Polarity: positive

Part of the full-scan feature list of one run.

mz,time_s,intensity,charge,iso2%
115.965,576,1.4e1,-,-
111.979,576,1.3e1,-,-
184.987,578,6.2e1,-,-
128.953,578,4.0e1,-,-
141.959,579,6.1e1,-,-
165.985,579,1.0e1,-,-
109.520,579,7.0e0,-,-
115.974,580,1.5e1,-,-
114.029,580,4.4e0,-,-
140.957,581,6.1e0,-,-
130.019,582,1.2e1,-,-
149.970,583,1.4e1,-,-
110.514,583,9.1e0,-,-
143.963,585,2.5e1,-,-
101.505,585,5.1e0,-,-
141.962,585,7.7e1,-,-
169.982,585,1.6e1,-,-
254.919,585,1.0e1,-,-
330.853,585,3.0e0,-,-
101.073,587,1.2e1,-,-
130.973,589,8.5e1,-,-
275.898,589,8.3e0,-,-
125.962,589,9.1e0,-,-
256.895,590,8.1e0,-,-
101.071,590,2.0e1,-,-
109.016,590,6.1e0,-,-
113.968,591,4.7e1,-,-
109.018,592,5.1e0,-,-
184.991,593,6.0e1,-,-
128.957,593,5.1e1,-,-
128.953,595,4.1e1,-,-
100.510,596,4.3e1,-,-
139.985,596,2.7e1,-,-
172.981,596,2.6e1,-,-
102.092,596,4.1e0,-,-
183.069,597,1.0e1,-,-
113.013,598,1.9e1,-,-
110.020,599,6.8e1,-,-
183.100,599,8.2e0,-,-
119.067,599,8.1e0,-,-
144.972,599,7.1e0,-,-
100.512,600,3.5e1,-,-
141.008,600,1.7e1,-,-
225.008,600,5.1e0,-,-
113.968,601,5.5e1,-,-
143.966,601,2.8e1,-,-
127.964,601,7.9e0,-,-
157.999,601,2.3e1,-,-
111.974,602,1.4e1,-,-
102.502,602,5.1e0,-,-
184.985,603,7.5e1,-,-
102.027,603,1.3e1,-,-
155.984,603,6.1e0,-,-
111.981,604,2.2e1,-,-
102.007,604,7.9e0,-,-
124.949,604,4.1e0,-,-
100.508,604,3.5e1,-,-
201.001,604,1.8e1,-,-
236.945,604,1.4e1,-,-
182.984,605,4.8e1,-,-
157.026,605,8.1e0,-,-
416.188,605,4.1e0,-,-
112.511,605,1.5e1,-,-
129.056,606,7.1e0,-,-
128.959,606,4.1e1,-,-
110.521,606,1.0e1,-,-
130.003,606,9.2e0,-,-
115.962,607,7.8e0,-,-
415.210,608,2.7e1,-,-
169.978,608,1.6e1,-,-
100.012,608,7.0e0,-,-
158.005,609,2.8e1,-,-
187.958,609,1.1e1,-,-
420.767,609,4.1e0,-,-
153.979,610,1.8e1,-,-
101.087,610,1.0e1,-,-
176.984,610,7.1e0,-,-
156.982,610,2.0e1,-,-
117.961,610,9.1e0,-,-
141.964,611,8.3e1,-,-
111.520,611,4.3e1,-,-
109.027,611,6.1e0,-,-
137.954,612,4.1e0,-,-
113.970,613,4.8e1,-,-
130.969,614,8.2e1,-,-
112.518,614,2.7e1,-,-
143.982,615,1.5e1,-,-
126.962,615,1.0e1,-,-
102.033,615,8.4e0,-,-
100.512,615,3.5e1,-,-
115.969,616,2.1e1,-,-
699.345,616,1.3e1,-,-
101.501,616,5.1e0,-,-
101.072,616,1.7e1,-,-
420.769,616,3.0e0,-,-
370.855,617,4.3e0,-,-
130.972,617,8.3e1,1,-
199.985,617,9.9e0,-,-
241.879,618,3.2e1,-,-
141.967,618,7.3e1,-,-
201.009,618,1.4e1,-,-
185.991,619,1.0e1,-,-
101.507,619,8.1e0,-,-
111.523,621,3.8e1,-,-
140.996,621,3.0e1,-,-
101.008,621,5.1e0,-,-
143.959,621,3.1e1,-,-
111.891,621,6.1e0,-,-
114.969,622,1.0e1,-,-
149.957,622,1.6e1,-,-
153.965,622,1.4e1,-,-
285.922,624,8.1e0,-,-
115.972,624,8.1e0,-,-
111.840,625,4.1e0,-,-
110.019,625,6.9e1,-,-
110.517,625,1.4e1,-,-
146.975,625,1.0e1,-,-
258.898,626,2.2e1,-,-
102.037,626,5.8e0,-,-
149.967,626,1.3e1,-,-
113.965,627,4.5e1,-,-
353.274,627,2.3e1,-,-
141.009,627,1.6e1,-,-
102.030,628,1.6e1,-,-
199.991,628,1.4e1,-,-
101.007,628,5.1e0,-,-
159.959,629,2.0e1,-,-
101.500,629,6.1e0,-,-
176.973,630,7.1e0,-,-
187.962,630,1.1e1,-,-
119.063,630,9.1e0,-,-
100.011,631,1.7e1,-,-
125.963,631,8.1e0,-,-
140.954,632,1.1e1,-,-
110.514,632,7.1e0,-,-
101.506,632,7.1e0,-,-
131.980,632,5.1e0,-,-
143.962,632,3.4e1,-,-
171.996,633,2.0e1,-,-
148.976,634,5.5e0,-,-
519.317,634,1.1e1,-,-
184.988,635,7.6e1,-,-
155.009,635,1.6e1,-,-
139.019,635,1.5e1,-,-
181.116,635,5.1e0,-,-
112.511,636,1.8e1,-,-
176.982,636,8.1e0,-,-
165.982,637,1.2e1,-,-
110.514,637,1.0e1,-,-
184.982,637,6.8e1,-,-
172.972,637,2.8e1,-,-
115.989,637,6.1e0,-,-
157.046,638,8.1e0,-,-
143.054,638,6.1e0,-,-
113.017,638,2.4e1,-,-
201.008,639,1.3e1,-,-
100.509,640,4.1e1,-,-
156.968,640,2.2e1,-,-
140.003,640,1.3e1,-,-
159.964,640,2.7e1,-,-
147.965,641,1.3e1,-,-
185.992,641,1.0e1,-,-
128.953,641,3.4e1,-,-
101.518,641,7.1e0,-,-
130.026,641,5.1e0,-,-
238.953,641,5.1e0,-,-
259.891,641,4.1e0,-,-
112.519,642,3.0e1,-,-
110.520,642,1.3e1,-,-
112.966,642,8.1e0,-,-
111.516,643,2.4e1,-,-
110.020,643,7.2e1,-,-
173.971,643,3.0e0,-,-
143.967,644,3.4e1,-,-
130.970,644,7.7e1,-,-
159.968,645,3.0e1,-,-
158.008,646,2.5e1,-,-
140.958,646,8.1e0,-,-
141.964,647,8.7e1,-,-
139.024,647,1.4e1,-,-
101.070,648,1.8e1,-,-
142.959,648,8.0e0,-,-
139.991,649,3.5e1,-,-
171.990,649,2.1e1,-,-
149.955,649,1.4e1,-,-
101.043,649,9.1e0,-,-
370.822,649,5.1e0,-,-
130.966,650,6.1e1,-,-
156.978,650,3.2e1,-,-
126.967,650,1.0e1,-,-
100.508,651,3.4e1,-,-
112.959,651,1.4e1,-,-
306.892,651,1.3e1,-,-
115.969,651,1.7e1,-,-
195.997,651,7.1e0,-,-
102.502,651,3.0e0,-,-
110.019,652,7.6e1,-,-
201.011,652,1.6e1,-,-
102.022,652,1.3e1,-,-
109.521,652,4.1e0,-,-
